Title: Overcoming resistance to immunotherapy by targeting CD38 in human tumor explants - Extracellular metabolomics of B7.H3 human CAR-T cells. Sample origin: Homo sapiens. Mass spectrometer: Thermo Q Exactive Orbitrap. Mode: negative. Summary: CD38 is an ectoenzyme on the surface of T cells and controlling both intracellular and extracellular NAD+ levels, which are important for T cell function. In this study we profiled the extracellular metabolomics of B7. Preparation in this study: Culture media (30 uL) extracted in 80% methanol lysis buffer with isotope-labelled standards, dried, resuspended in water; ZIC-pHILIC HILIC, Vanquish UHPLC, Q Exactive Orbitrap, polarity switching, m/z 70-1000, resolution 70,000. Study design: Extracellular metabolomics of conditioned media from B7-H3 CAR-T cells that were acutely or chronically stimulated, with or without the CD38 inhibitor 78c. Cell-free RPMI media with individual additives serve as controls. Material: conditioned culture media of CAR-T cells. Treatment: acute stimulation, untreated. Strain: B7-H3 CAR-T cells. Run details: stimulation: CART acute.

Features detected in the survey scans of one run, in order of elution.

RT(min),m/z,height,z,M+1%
5.16,230.066,5.3e5,-,-
5.16,645.254,3.4e5,-,-
5.16,294.144,3.2e5,-,-
5.16,281.084,3.0e5,-,-
5.17,154.947,1.3e6,-,-
5.17,232.924,1.1e6,-,-
5.17,135.056,6.9e5,-,-
5.17,392.173,6.5e5,-,-
5.17,317.068,6.2e5,-,-
5.17,145.052,6.2e5,-,-
5.17,318.136,5.3e5,-,-
5.17,121.052,5.1e5,-,-
5.17,189.021,4.9e5,-,-
5.17,132.056,4.5e5,-,-
5.17,148.051,3.8e5,-,-
5.17,173.957,3.6e5,-,-
5.17,82.954,3.5e5,-,-
5.17,197.056,3.4e5,-,-
5.17,219.068,3.2e5,-,-
5.17,214.108,3.2e5,-,-
5.17,185.056,3.0e5,-,-
5.19,176.071,9.2e5,-,-
5.19,100.040,8.9e5,-,-
5.19,175.047,8.3e5,-,-
5.19,130.051,7.9e5,-,-
5.19,195.013,6.2e5,-,-
5.19,88.040,3.2e5,-,-
5.21,293.143,1.8e6,-,-
5.21,197.005,3.5e5,-,-
5.23,72.993,1.1e6,-,-
5.23,91.044,1.0e6,-,-
5.23,89.021,6.5e5,-,-
5.23,133.996,6.3e5,-,-
5.23,182.046,6.2e5,-,-
5.23,91.045,6.0e5,-,-
5.23,244.118,4.7e5,-,-
5.23,289.103,3.9e5,-,-
5.25,413.083,1.9e6,-,-
5.25,190.076,1.2e6,-,-
5.25,367.081,6.3e5,-,-
5.25,241.035,5.1e5,-,-
5.25,136.028,5.1e5,-,-
5.25,226.083,3.2e5,-,-
5.25,404.100,3.2e5,-,-
5.25,147.066,3.1e5,-,-
5.25,284.017,2.9e5,-,-
5.27,91.037,2.7e6,-,-
5.27,93.044,2.4e6,-,-
5.27,91.043,2.2e6,-,-
5.27,98.024,1.2e6,-,-
5.27,552.164,1.1e6,1,28
5.27,91.016,7.9e5,-,-
5.27,91.063,7.3e5,-,-
5.27,91.050,4.1e5,-,-
5.27,232.119,3.7e5,-,-
5.27,172.098,3.5e5,-,-
5.27,391.081,3.5e5,-,-
5.27,74.025,3.1e5,-,-
5.29,172.987,3.8e5,-,-
5.31,353.049,3.4e5,-,-
5.33,116.040,2.9e6,-,-
5.33,285.025,4.1e5,-,-
5.33,263.051,3.9e5,-,-
5.37,142.051,1.4e6,-,-
5.37,293.051,9.3e5,-,-
5.37,199.024,8.1e5,-,-
5.37,160.061,5.7e5,-,-
5.37,130.051,4.9e5,-,-
5.39,237.124,2.5e6,-,-
5.39,216.087,1.6e6,-,-
5.39,110.024,1.4e6,-,-
5.39,188.056,7.5e5,-,-
5.39,463.035,6.7e5,-,-
5.39,144.030,6.0e5,-,-
5.39,256.046,3.1e5,-,-
5.39,215.082,3.1e5,-,-
5.40,75.009,7.7e5,-,-
5.40,139.051,6.0e5,-,-
5.40,247.062,5.9e5,-,-
5.40,137.024,5.3e5,-,-
5.40,198.113,4.1e5,-,-
5.40,347.042,4.0e5,-,-
5.40,188.092,3.9e5,-,-
5.40,127.003,3.4e5,-,-
5.42,183.006,9.3e5,-,-
5.42,165.040,9.2e5,-,-
5.42,123.902,5.3e5,-,-
5.42,228.051,4.7e5,-,-
5.42,232.134,3.0e5,-,-
5.42,230.120,2.9e5,-,-
5.44,146.046,2.4e6,-,-
5.44,103.040,1.9e6,-,-
5.44,390.157,6.6e5,-,-
5.44,180.103,5.6e5,-,-
5.44,288.107,4.8e5,-,-
5.44,140.035,4.4e5,-,-
5.44,152.035,3.9e5,-,-
5.44,84.045,3.3e5,-,-
5.44,149.994,3.3e5,-,-
5.44,236.033,3.0e5,-,-
5.44,222.134,2.9e5,-,-
5.46,302.068,1.8e6,1,23
5.46,278.124,1.1e6,1,26
5.46,111.008,1.0e6,-,-
5.46,448.162,8.4e5,-,-
5.46,185.093,7.0e5,-,-
5.46,130.096,6.7e5,-,-
5.46,237.061,4.3e5,-,-
5.46,185.003,3.9e5,-,-
5.46,301.072,3.4e5,-,-
5.48,130.081,2.7e6,-,-
5.48,328.980,1.4e6,-,-
5.48,130.046,9.6e5,-,-
5.48,130.101,6.7e5,-,-
5.48,99.008,5.5e5,-,-
5.48,199.072,4.5e5,-,-
5.48,226.075,3.0e5,-,-
5.50,170.079,1.2e6,-,-
5.50,250.007,9.8e5,-,-
5.50,260.049,4.4e5,-,-
5.50,173.026,4.3e5,-,-
5.50,207.077,3.6e5,-,-
5.50,357.046,3.6e5,-,-
5.50,323.156,3.5e5,-,-
5.52,103.015,1.7e6,-,-
5.52,89.021,1.3e6,-,-
5.52,136.101,8.5e5,-,-
5.52,327.984,3.5e5,-,-
5.52,300.039,3.0e5,-,-
5.52,247.051,2.9e5,-,-
5.54,263.022,2.1e6,-,-
5.54,224.093,1.6e6,-,-
5.54,257.030,1.0e6,-,-
5.54,414.086,4.1e5,-,-
5.54,463.072,3.8e5,-,-
5.54,124.040,3.8e5,-,-
5.54,221.154,3.1e5,-,-
5.56,130.095,9.5e5,-,-
5.56,130.071,8.8e5,-,-
5.56,150.023,6.2e5,-,-
5.58,131.084,2.3e6,1,12
5.58,89.021,1.9e6,-,-
5.58,130.126,1.4e6,-,-
5.58,283.163,9.7e5,-,-
5.58,194.905,8.5e5,-,-
5.58,271.974,5.8e5,-,-
5.58,304.052,5.1e5,-,-
5.58,238.127,3.3e5,-,-
5.58,327.996,3.3e5,-,-
5.58,225.051,3.3e5,-,-
5.60,130.097,6.0e5,-,-
5.60,89.046,5.9e5,-,-
5.61,243.067,6.9e5,-,-
5.63,158.082,9.6e5,-,-
5.63,130.128,5.2e5,-,-
5.63,246.033,3.7e5,-,-
5.67,187.048,2.5e6,-,-
5.67,200.061,4.8e5,-,-
5.67,227.067,2.8e5,-,-
5.69,198.149,2.2e6,1,19
5.69,201.057,1.6e6,1,11
5.69,156.103,1.0e6,-,-
5.69,242.139,1.0e6,-,-
5.69,162.960,5.7e5,-,-
5.69,233.083,4.4e5,-,-
5.69,228.931,3.7e5,-,-
5.69,122.967,3.6e5,-,-
5.69,188.939,2.9e5,-,-
5.71,166.054,2.1e6,-,-
5.71,310.096,7.7e5,-,-
5.71,89.015,4.8e5,-,-
5.71,129.017,4.4e5,-,-
5.71,87.045,3.2e5,-,-
5.71,263.057,3.0e5,-,-
5.73,89.046,7.1e5,-,-
5.73,198.954,4.8e5,-,-
5.75,169.098,4.3e5,-,-
5.75,116.035,3.8e5,-,-
5.79,89.002,6.5e5,-,-
5.79,203.036,3.4e5,-,-
5.81,187.033,2.9e6,-,-
5.81,298.989,2.8e6,-,-
5.81,154.947,1.6e6,-,-
5.81,187.030,1.1e6,-,-
5.81,292.891,7.5e5,-,-
5.81,173.957,5.4e5,-,-
5.81,194.939,5.1e5,-,-
5.81,187.070,5.1e5,-,-
5.81,333.091,4.5e5,-,-
5.81,148.051,3.4e5,-,-
5.81,113.035,3.4e5,-,-
5.81,174.954,3.1e5,-,-
5.81,124.051,3.1e5,-,-
5.82,258.920,4.5e5,-,-
5.84,155.001,5.0e5,-,-
5.84,256.028,4.7e5,-,-
5.84,114.019,3.4e5,-,-
5.88,160.061,5.5e5,-,-
5.92,165.076,1.4e6,-,-
5.92,161.009,4.6e5,-,-
5.92,260.082,2.9e5,-,-
5.94,244.063,2.4e6,-,-
5.94,269.978,1.5e6,-,-
5.94,217.052,9.8e5,-,-
5.94,130.048,8.8e5,-,-
5.94,261.078,8.2e5,-,-
5.94,366.963,7.9e5,-,-
5.94,130.104,7.8e5,-,-
5.94,287.989,7.6e5,-,-
5.94,272.972,4.9e5,-,-
5.94,344.976,4.4e5,-,-
5.94,307.056,3.9e5,-,-
5.94,289.056,3.6e5,-,-
5.94,157.050,3.3e5,-,-
5.96,245.030,2.9e6,-,-
5.96,89.021,2.5e6,-,-
5.96,348.952,7.8e5,-,-
5.96,237.005,6.1e5,-,-
5.96,154.051,5.2e5,-,-
5.96,218.066,4.4e5,-,-
5.96,101.060,3.1e5,-,-
5.96,225.088,2.9e5,-,-
5.98,288.985,2.9e6,-,-
5.98,187.033,2.4e6,-,-
5.98,232.924,1.3e6,-,-
5.98,246.066,1.2e6,-,-
5.98,222.011,8.0e5,-,-
5.98,128.072,7.8e5,-,-
5.98,267.073,7.6e5,-,-
5.98,133.031,6.3e5,-,-
5.98,231.049,5.7e5,-,-
5.98,271.974,5.5e5,-,-
5.98,293.033,5.5e5,-,-
5.98,242.101,5.3e5,-,-
5.98,289.985,3.7e5,-,-
5.98,127.004,3.0e5,-,-
5.98,340.051,3.0e5,-,-
6.00,131.084,2.1e6,-,-
6.00,306.054,1.9e6,-,-
6.00,294.993,8.7e5,-,-
6.00,264.097,7.2e5,-,-
6.00,261.042,7.0e5,-,-
6.00,192.001,6.9e5,-,-
6.00,269.050,5.0e5,-,-
6.00,148.991,4.6e5,-,-
6.00,206.067,4.2e5,-,-
6.00,372.970,3.7e5,-,-
6.00,212.090,3.5e5,-,-
6.00,217.083,3.0e5,-,-
6.02,178.072,9.6e5,-,-
6.02,261.061,6.0e5,-,-
6.02,228.993,4.6e5,-,-
6.04,145.014,2.7e6,-,-
6.04,116.071,1.9e6,-,-
6.04,130.095,7.5e5,-,-
6.04,367.068,6.7e5,-,-
6.04,176.092,6.0e5,-,-
6.04,155.046,3.5e5,-,-
6.04,245.066,3.4e5,-,-
6.04,307.067,3.2e5,-,-
6.05,262.097,1.7e6,-,-
6.05,114.024,1.1e6,-,-
6.05,198.040,7.2e5,-,-
6.07,226.996,1.0e6,-,-
6.07,327.100,8.9e5,1,19
6.07,359.079,6.2e5,-,-
6.07,301.020,4.3e5,-,-
6.07,163.025,3.8e5,-,-
6.07,230.052,3.7e5,-,-
6.07,184.072,3.5e5,-,-
6.09,403.068,8.4e5,1,24
6.09,337.041,8.4e5,-,-
6.09,177.040,3.8e5,-,-
6.09,293.997,3.0e5,-,-
6.11,201.037,2.0e6,-,-
6.11,89.034,6.6e5,-,-
6.11,365.089,4.0e5,-,-
6.11,141.019,3.4e5,-,-
6.15,89.002,8.0e5,-,-
6.17,191.019,1.5e6,-,-
6.17,364.052,1.0e6,-,-
6.17,275.057,9.4e5,-,-
6.17,186.973,5.8e5,-,-
6.17,128.029,3.9e5,-,-
6.17,102.056,3.8e5,-,-
6.17,375.074,3.5e5,-,-
6.17,190.035,3.4e5,-,-
6.19,229.082,2.1e6,-,-
6.19,302.000,5.6e5,-,-
6.19,243.031,5.2e5,-,-
6.19,187.109,4.2e5,-,-
6.19,248.066,3.2e5,-,-
6.21,288.040,8.8e5,-,-
6.21,277.056,4.2e5,-,-
6.21,190.049,3.8e5,-,-
6.21,190.009,2.9e5,-,-
6.23,307.047,3.9e5,-,-
6.25,89.015,6.8e5,-,-
6.25,285.085,3.3e5,-,-
6.26,192.998,1.9e6,-,-
6.26,116.050,1.2e6,1,15
6.26,172.025,1.1e6,-,-
6.26,187.053,1.0e6,-,-
6.26,322.040,6.5e5,-,-
6.26,188.036,5.9e5,-,-
6.26,429.153,5.2e5,-,-
6.26,219.077,4.9e5,-,-
6.26,290.040,3.3e5,-,-
6.28,187.033,2.5e6,-,-
6.28,385.024,8.3e5,-,-
6.28,233.030,7.5e5,-,-
6.28,211.008,6.6e5,-,-
6.28,186.037,6.2e5,-,-
6.28,151.061,5.1e5,-,-
6.28,367.014,3.1e5,-,-
6.28,149.042,3.1e5,-,-
6.28,384.028,2.9e5,-,-
6.30,225.064,1.5e6,-,-
6.30,99.008,6.3e5,-,-
6.30,100.040,5.1e5,-,-
6.30,142.066,4.4e5,-,-
6.30,112.988,3.3e5,-,-
6.32,354.107,1.1e6,-,-
6.32,187.055,6.8e5,-,-
6.32,303.054,5.5e5,-,-
6.32,319.077,4.8e5,-,-
6.32,187.025,4.7e5,-,-
6.32,204.079,4.3e5,-,-
6.32,299.068,4.1e5,-,-
6.32,148.991,2.9e5,-,-
6.36,114.024,1.3e6,-,-
6.36,293.033,7.4e5,-,-
6.36,201.088,6.9e5,-,-
6.36,925.719,3.8e5,-,-
6.36,257.077,3.5e5,-,-
6.36,172.018,3.3e5,-,-
6.38,260.057,4.3e5,-,-
6.40,280.063,4.1e5,-,-
6.40,205.089,3.6e5,-,-
6.40,340.070,3.4e5,-,-
6.42,321.065,8.7e5,-,-
6.42,129.032,6.2e5,-,-
6.44,186.053,5.2e5,-,-
6.44,187.058,4.1e5,-,-
6.44,297.045,3.4e5,-,-
6.46,187.110,4.8e5,-,-
6.47,166.054,9.4e5,-,-
6.47,89.034,3.2e5,-,-
6.47,186.032,2.9e5,-,-
6.49,225.024,1.1e6,-,-
6.49,128.030,9.6e5,-,-
6.49,323.041,6.5e5,-,-
6.51,279.059,3.0e6,-,-
6.51,181.071,3.0e6,1,6
6.51,121.050,2.6e6,-,-
6.51,251.094,3.4e5,-,-
6.51,187.071,3.0e5,-,-
6.53,371.120,2.9e5,-,-
6.55,89.027,1.9e6,-,-
6.55,187.034,1.2e6,-,-
6.57,147.047,6.2e5,-,-
6.57,224.027,3.0e5,-,-
6.57,122.024,2.9e5,-,-
6.63,232.020,4.2e5,-,-
6.63,283.068,3.8e5,-,-
6.63,430.084,3.0e5,-,-
6.67,115.020,2.4e6,-,-
6.67,128.030,7.7e5,-,-
6.67,187.034,7.2e5,-,-
6.67,202.119,4.9e5,-,-
6.67,171.027,3.6e5,-,-
6.71,89.027,1.3e6,-,-
6.76,155.001,1.4e6,-,-
6.76,123.902,3.1e5,-,-
6.78,128.030,6.2e5,-,-
6.78,270.101,4.8e5,-,-
6.80,111.008,1.9e6,-,-
6.82,254.015,2.4e6,1,8
6.84,306.057,4.1e5,-,-
6.84,142.998,3.7e5,-,-
6.86,153.030,3.1e5,-,-
6.88,89.027,4.9e5,-,-
6.90,111.008,2.1e6,-,-
6.94,146.082,8.2e5,-,-
6.96,240.901,4.9e5,-,-
6.96,357.937,3.1e5,-,-
6.98,141.017,1.7e6,-,-
6.98,209.949,1.2e6,1,12
6.98,339.927,4.0e5,-,-
6.98,243.899,3.1e5,-,-
7.00,111.008,2.1e6,-,-
7.01,236.004,5.3e5,-,-
7.05,257.986,3.0e6,1,7
7.07,201.025,1.0e6,1,10
7.07,99.006,6.1e5,-,-
7.07,217.082,3.6e5,-,-
7.07,297.990,3.5e5,-,-
7.09,341.120,5.8e5,-,-
7.11,364.037,7.6e5,-,-
7.11,515.061,3.4e5,-,-
